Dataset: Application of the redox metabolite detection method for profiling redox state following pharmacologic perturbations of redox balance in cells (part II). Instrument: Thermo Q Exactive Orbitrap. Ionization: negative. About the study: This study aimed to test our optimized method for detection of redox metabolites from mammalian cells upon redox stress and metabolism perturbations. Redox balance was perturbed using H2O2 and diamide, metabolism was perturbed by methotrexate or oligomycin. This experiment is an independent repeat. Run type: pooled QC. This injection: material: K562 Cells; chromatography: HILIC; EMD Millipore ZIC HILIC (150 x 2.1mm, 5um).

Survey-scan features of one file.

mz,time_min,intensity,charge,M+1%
325.143,0.06,3.6e4,-,-
237.089,0.06,2.9e4,-,-
262.095,0.08,3.0e4,-,-
248.104,0.08,2.9e4,-,-
236.068,0.08,2.8e4,-,-
227.058,0.11,3.7e4,-,-
127.040,0.11,3.7e4,-,-
123.031,0.11,3.5e4,-,-
234.158,0.11,3.4e4,-,-
271.120,0.11,3.4e4,-,-
221.082,0.11,3.0e4,-,-
173.119,0.11,2.9e4,-,-
244.875,0.11,2.6e4,-,-
172.958,0.13,5.0e4,-,-
191.020,0.13,4.2e4,-,-
144.030,0.13,4.0e4,-,-
272.019,0.13,3.2e4,-,-
431.031,0.13,3.2e4,-,-
274.131,0.13,2.9e4,-,-
169.124,0.16,4.3e4,-,-
151.088,0.16,4.2e4,-,-
133.077,0.16,3.8e4,-,-
236.174,0.16,3.5e4,-,-
241.109,0.16,3.2e4,-,-
281.116,0.16,3.2e4,-,-
386.183,0.16,3.1e4,-,-
139.015,0.16,3.1e4,-,-
251.165,0.16,2.7e4,-,-
302.126,0.16,2.7e4,-,-
255.089,0.16,2.7e4,-,-
308.127,0.16,2.7e4,-,-
223.109,0.16,2.7e4,-,-
117.046,0.18,4.4e4,-,-
149.097,0.18,3.8e4,-,-
211.134,0.18,3.7e4,-,-
148.088,0.18,3.5e4,-,-
267.100,0.18,3.5e4,-,-
241.121,0.18,3.2e4,-,-
331.000,0.18,3.2e4,-,-
269.116,0.18,3.1e4,-,-
298.131,0.18,3.0e4,-,-
330.895,0.18,2.9e4,-,-
237.089,0.18,2.8e4,-,-
137.047,0.21,5.3e4,-,-
212.094,0.21,4.4e4,-,-
127.015,0.21,4.4e4,-,-
279.100,0.21,3.7e4,-,-
257.116,0.21,2.9e4,-,-
231.053,0.21,2.8e4,-,-
232.109,0.21,2.8e4,-,-
225.186,0.21,2.7e4,-,-
226.926,0.21,2.6e4,-,-
122.036,0.23,1.8e5,-,-
177.042,0.23,4.8e4,-,-
155.072,0.23,4.2e4,-,-
168.067,0.23,4.0e4,-,-
246.089,0.23,3.9e4,-,-
137.025,0.23,3.7e4,-,-
186.078,0.23,3.5e4,-,-
194.094,0.23,3.4e4,-,-
253.121,0.23,3.2e4,-,-
144.021,0.23,3.1e4,-,-
138.067,0.23,3.0e4,-,-
225.089,0.23,2.9e4,-,-
327.122,0.23,2.8e4,-,-
464.992,0.23,2.7e4,-,-
132.020,0.26,5.7e4,-,-
159.031,0.26,5.5e4,-,-
94.030,0.26,4.1e4,-,-
114.056,0.26,3.8e4,-,-
254.105,0.26,3.8e4,-,-
218.068,0.26,3.5e4,-,-
255.100,0.26,2.9e4,-,-
250.037,0.26,2.8e4,-,-
268.120,0.26,2.8e4,-,-
223.109,0.26,2.6e4,-,-
259.120,0.27,2.7e4,-,-
174.031,0.28,4.2e4,-,-
286.131,0.28,4.0e4,-,-
221.068,0.28,3.8e4,-,-
161.036,0.28,3.5e4,-,-
156.030,0.28,3.5e4,-,-
283.095,0.28,3.4e4,-,-
227.129,0.28,3.2e4,-,-
238.084,0.28,3.0e4,-,-
274.131,0.28,3.0e4,-,-
234.150,0.28,3.0e4,-,-
244.120,0.28,3.0e4,-,-
239.129,0.28,2.9e4,-,-
316.891,0.28,2.7e4,-,-
185.047,0.31,4.2e4,-,-
124.004,0.31,3.4e4,-,-
260.079,0.31,3.0e4,-,-
93.019,0.31,3.0e4,-,-
248.079,0.31,2.8e4,-,-
269.080,0.31,2.7e4,-,-
262.095,0.31,2.7e4,-,-
289.095,0.31,2.6e4,-,-
191.108,0.33,4.2e4,-,-
105.960,0.33,3.7e4,-,-
242.068,0.33,3.1e4,-,-
140.047,0.33,3.1e4,-,-
246.089,0.33,2.9e4,-,-
241.084,0.33,2.9e4,-,-
112.999,0.35,4.5e4,-,-
182.010,0.35,3.9e4,-,-
330.895,0.35,3.8e4,-,-
82.041,0.35,3.7e4,-,-
254.068,0.35,3.1e4,-,-
131.062,0.35,3.0e4,-,-
172.958,0.38,5.0e4,-,-
156.941,0.38,4.7e4,-,-
145.051,0.38,4.6e4,-,-
183.041,0.38,4.0e4,-,-
217.110,0.38,3.9e4,-,-
75.045,0.38,3.8e4,-,-
223.134,0.38,3.7e4,-,-
72.970,0.38,3.7e4,-,-
127.015,0.38,3.7e4,-,-
149.097,0.38,3.1e4,-,-
256.120,0.38,3.0e4,-,-
117.046,0.38,3.0e4,-,-
138.944,0.40,6.0e4,-,-
328.926,0.40,3.4e4,-,-
225.186,0.40,3.2e4,-,-
177.067,0.43,3.9e4,-,-
177.078,0.43,3.4e4,-,-
116.080,0.43,3.4e4,-,-
178.903,0.43,3.1e4,-,-
194.083,0.43,3.0e4,-,-
211.134,0.43,2.9e4,-,-
127.040,0.45,3.9e4,-,-
107.934,0.45,3.7e4,-,-
350.871,0.45,3.6e4,-,-
343.873,0.45,2.8e4,-,-
166.958,0.48,4.6e4,-,-
196.984,0.48,3.9e4,-,-
172.143,0.48,3.4e4,-,-
153.092,0.48,3.4e4,-,-
148.924,0.48,3.4e4,-,-
196.073,0.48,3.2e4,-,-
262.095,0.48,3.2e4,-,-
298.047,0.48,2.8e4,-,-
226.074,0.48,2.7e4,-,-
241.084,0.50,2.9e4,-,-
232.109,0.50,2.8e4,-,-
239.130,0.50,2.7e4,-,-
334.897,0.53,5.1e4,-,-
156.943,0.53,4.5e4,-,-
285.111,0.53,3.2e4,-,-
218.069,0.53,3.0e4,-,-
341.196,0.53,2.9e4,-,-
235.084,0.55,4.2e4,-,-
182.931,0.55,3.7e4,-,-
156.057,0.55,3.5e4,-,-
206.094,0.55,3.5e4,-,-
166.023,0.55,3.3e4,-,-
396.961,0.55,2.6e4,-,-
282.100,0.55,2.6e4,-,-
199.134,0.58,5.8e4,-,-
99.926,0.58,4.9e4,-,-
272.019,0.58,4.8e4,-,-
103.999,0.58,3.9e4,-,-
337.331,0.58,3.8e4,-,-
144.976,0.58,3.7e4,-,-
159.103,0.58,3.6e4,-,-
155.072,0.58,3.5e4,-,-
300.111,0.58,3.2e4,-,-
172.106,0.58,3.1e4,-,-
198.078,0.58,3.1e4,-,-
107.942,0.58,3.0e4,-,-
184.063,0.58,3.0e4,-,-
244.986,0.58,2.9e4,-,-
230.105,0.60,2.6e4,-,-
191.020,0.60,4.1e4,-,-
226.926,0.60,3.4e4,-,-
254.221,0.60,3.3e4,-,-
95.025,0.60,3.3e4,-,-
167.083,0.60,3.2e4,-,-
99.020,0.60,3.1e4,-,-
122.033,0.60,2.9e4,-,-
400.869,0.60,2.7e4,-,-
142.015,0.60,2.7e4,-,-
138.031,0.60,2.6e4,-,-
149.047,0.63,4.0e4,-,-
147.068,0.63,3.8e4,-,-
125.024,0.63,3.7e4,-,-
146.047,0.63,3.6e4,-,-
186.078,0.63,3.0e4,-,-
140.047,0.63,2.9e4,-,-
242.221,0.63,2.9e4,-,-
194.082,0.63,2.8e4,-,-
145.051,0.65,5.3e4,-,-
120.020,0.65,3.8e4,-,-
91.040,0.65,3.5e4,-,-
170.082,0.68,4.3e4,-,-
156.943,0.68,4.1e4,-,-
137.025,0.68,4.1e4,-,-
180.042,0.68,3.9e4,-,-
144.030,0.68,3.3e4,-,-
111.938,0.68,3.2e4,-,-
183.041,0.68,3.2e4,-,-
283.256,0.68,3.0e4,-,-
221.119,0.68,3.0e4,-,-
220.887,0.68,2.8e4,-,-
206.950,0.70,6.6e4,-,-
211.134,0.70,4.4e4,-,-
221.155,0.70,4.4e4,-,-
224.916,0.70,3.4e4,-,-
107.050,0.70,3.2e4,-,-
82.041,0.70,3.1e4,-,-
260.129,0.70,2.6e4,-,-
312.012,0.73,5.6e4,-,-
144.067,0.73,3.2e4,-,-
93.019,0.73,2.9e4,-,-
113.024,0.75,5.2e4,-,-
146.025,0.75,4.2e4,-,-
173.118,0.75,4.1e4,-,-
149.097,0.75,3.4e4,-,-
165.997,0.75,3.2e4,-,-
99.926,0.75,3.2e4,-,-
150.002,0.75,3.2e4,-,-
192.042,0.75,3.0e4,-,-
123.902,0.78,6.7e4,-,-
82.049,0.78,3.6e4,-,-
145.123,0.78,3.4e4,-,-
221.082,0.78,3.3e4,-,-
156.030,0.78,3.2e4,-,-
277.145,0.78,3.2e4,-,-
116.080,0.78,2.9e4,-,-
234.158,0.80,3.3e4,-,-
131.071,0.80,3.1e4,-,-
225.186,0.80,3.1e4,-,-
377.984,0.80,2.7e4,-,-
224.094,0.80,2.6e4,-,-
310.878,0.83,7.0e4,-,-
170.997,0.83,6.8e4,-,-
178.903,0.83,4.2e4,-,-
153.092,0.83,3.7e4,-,-
179.057,0.83,3.5e4,-,-
250.948,0.83,3.3e4,-,-
72.970,0.83,3.1e4,-,-
346.056,0.83,2.9e4,-,-
274.095,0.83,2.7e4,-,-
139.015,0.83,2.7e4,-,-
169.124,0.85,4.5e4,-,-
212.075,0.85,3.4e4,-,-
114.056,0.85,3.4e4,-,-
290.029,0.85,3.2e4,-,-
105.960,0.85,2.9e4,-,-
245.068,0.85,2.7e4,-,-
156.067,0.88,4.7e4,-,-
193.062,0.88,3.4e4,-,-
182.057,0.88,2.9e4,-,-
202.062,0.88,2.7e4,-,-
156.943,0.90,4.3e4,-,-
234.089,0.90,3.6e4,-,-
154.015,0.90,3.4e4,-,-
111.045,0.90,3.1e4,-,-
128.997,0.90,2.9e4,-,-
234.150,0.90,2.8e4,-,-
330.895,0.93,4.5e4,-,-
166.023,0.93,3.7e4,-,-
180.042,0.93,3.7e4,-,-
313.165,0.93,3.3e4,-,-
229.145,0.93,2.7e4,-,-
241.073,0.93,2.6e4,-,-
249.171,0.95,3.8e4,-,-
150.002,0.95,3.6e4,-,-
225.150,0.95,3.5e4,-,-
235.074,0.95,2.9e4,-,-
153.067,0.98,6.5e4,-,-
290.903,0.98,6.4e4,-,-
185.047,0.98,4.8e4,-,-
223.109,0.98,3.9e4,-,-
269.212,0.98,2.9e4,-,-
234.158,0.98,2.8e4,-,-
141.021,1.00,2.2e5,-,-
166.016,1.00,1.4e5,-,-
157.052,1.00,1.1e5,-,-
93.009,1.00,1.1e5,-,-
92.025,1.00,1.1e5,-,-
214.074,1.00,9.0e4,-,-
187.063,1.00,8.4e4,-,-
93.020,1.00,7.7e4,-,-
136.942,1.00,7.6e4,-,-
184.063,1.00,7.4e4,-,-
226.110,1.00,7.0e4,-,-
212.094,1.00,7.0e4,-,-
201.114,1.00,6.9e4,-,-
242.105,1.00,6.9e4,-,-
149.072,1.00,6.8e4,-,-
229.073,1.00,6.7e4,-,-
169.052,1.00,6.7e4,-,-
231.089,1.00,6.6e4,-,-
137.995,1.00,6.5e4,-,-
188.094,1.00,6.4e4,-,-
179.057,1.00,6.3e4,-,-
124.015,1.00,6.0e4,-,-
270.100,1.00,5.7e4,-,-
207.089,1.00,5.6e4,-,-
229.110,1.00,5.6e4,-,-
232.084,1.00,5.4e4,-,-
228.053,1.00,5.3e4,-,-
197.083,1.00,5.3e4,-,-
206.094,1.00,5.2e4,-,-
179.083,1.00,5.1e4,-,-
225.089,1.00,4.9e4,-,-
196.025,1.00,4.9e4,-,-
246.100,1.00,4.8e4,-,-
256.084,1.00,4.8e4,-,-
230.068,1.00,4.8e4,-,-
253.084,1.00,4.5e4,-,-
109.077,1.00,4.4e4,-,-
239.105,1.00,4.4e4,-,-
259.120,1.00,4.3e4,-,-
242.069,1.00,4.3e4,-,-
260.115,1.00,4.3e4,-,-
154.062,1.00,4.3e4,-,-
247.120,1.00,4.3e4,-,-
257.079,1.00,4.2e4,-,-
326.138,1.00,4.1e4,-,-
243.100,1.00,4.1e4,-,-
293.116,1.00,4.1e4,-,-
292.095,1.00,4.0e4,-,-
271.132,1.00,3.8e4,-,-
285.111,1.00,3.8e4,-,-
273.099,1.00,3.8e4,-,-
172.143,1.00,3.7e4,-,-
272.115,1.00,3.7e4,-,-
238.074,1.00,3.6e4,-,-
283.132,1.00,3.6e4,-,-
322.142,1.00,3.6e4,-,-
237.089,1.00,3.5e4,-,-
227.105,1.00,3.5e4,-,-
249.089,1.00,3.5e4,-,-
281.116,1.00,3.5e4,-,-
253.121,1.00,3.4e4,-,-
251.105,1.00,3.4e4,-,-
241.084,1.00,3.4e4,-,-
231.125,1.00,3.4e4,-,-
266.105,1.00,3.4e4,-,-
131.950,1.00,3.3e4,-,-
228.126,1.00,3.3e4,-,-
283.095,1.00,3.3e4,-,-
309.111,1.00,3.3e4,-,-
294.111,1.00,3.3e4,-,-
286.095,1.00,3.2e4,-,-
287.127,1.00,3.2e4,-,-
257.104,1.00,3.1e4,-,-
221.068,1.00,3.1e4,-,-
275.079,1.00,3.1e4,-,-
272.079,1.00,3.1e4,-,-
315.122,1.00,3.1e4,-,-
313.142,1.00,3.0e4,-,-
233.058,1.00,2.9e4,-,-
232.109,1.00,2.9e4,-,-
229.084,1.00,2.9e4,-,-
275.115,1.00,2.9e4,-,-
296.115,1.00,2.9e4,-,-
271.095,1.00,2.9e4,-,-
262.095,1.00,2.9e4,-,-
299.127,1.00,2.8e4,-,-
268.084,1.00,2.8e4,-,-
269.116,1.02,4.3e4,-,-
132.057,1.04,1.3e5,-,-
159.031,1.04,1.2e5,-,-
160.063,1.04,9.8e4,-,-
186.934,1.04,8.2e4,-,-
203.094,1.04,7.6e4,-,-
148.088,1.04,7.2e4,-,-
121.004,1.04,6.3e4,-,-
200.058,1.04,6.2e4,-,-
194.011,1.04,5.3e4,-,-
95.025,1.04,4.9e4,-,-
222.089,1.04,4.8e4,-,-
215.057,1.04,4.5e4,-,-
267.100,1.04,4.4e4,-,-
292.898,1.04,3.7e4,-,-
242.221,1.04,3.3e4,-,-
279.100,1.04,3.0e4,-,-
221.082,1.04,2.9e4,-,-
260.129,1.04,2.9e4,-,-
345.869,1.04,2.9e4,-,-
329.137,1.04,2.9e4,-,-
241.073,1.04,2.8e4,-,-
227.130,1.04,2.8e4,-,-
250.948,1.04,2.8e4,-,-
355.189,1.04,2.7e4,-,-
236.174,1.04,2.7e4,-,-
492.872,1.04,2.7e4,-,-
146.966,1.08,1.7e5,-,-
244.084,1.08,5.0e4,-,-
427.307,1.08,3.9e4,-,-
316.141,1.08,3.1e4,-,-
215.094,1.11,7.3e4,-,-
224.058,1.11,4.3e4,-,-
170.082,1.11,4.3e4,-,-
396.027,1.11,4.0e4,-,-
232.073,1.11,3.6e4,-,-
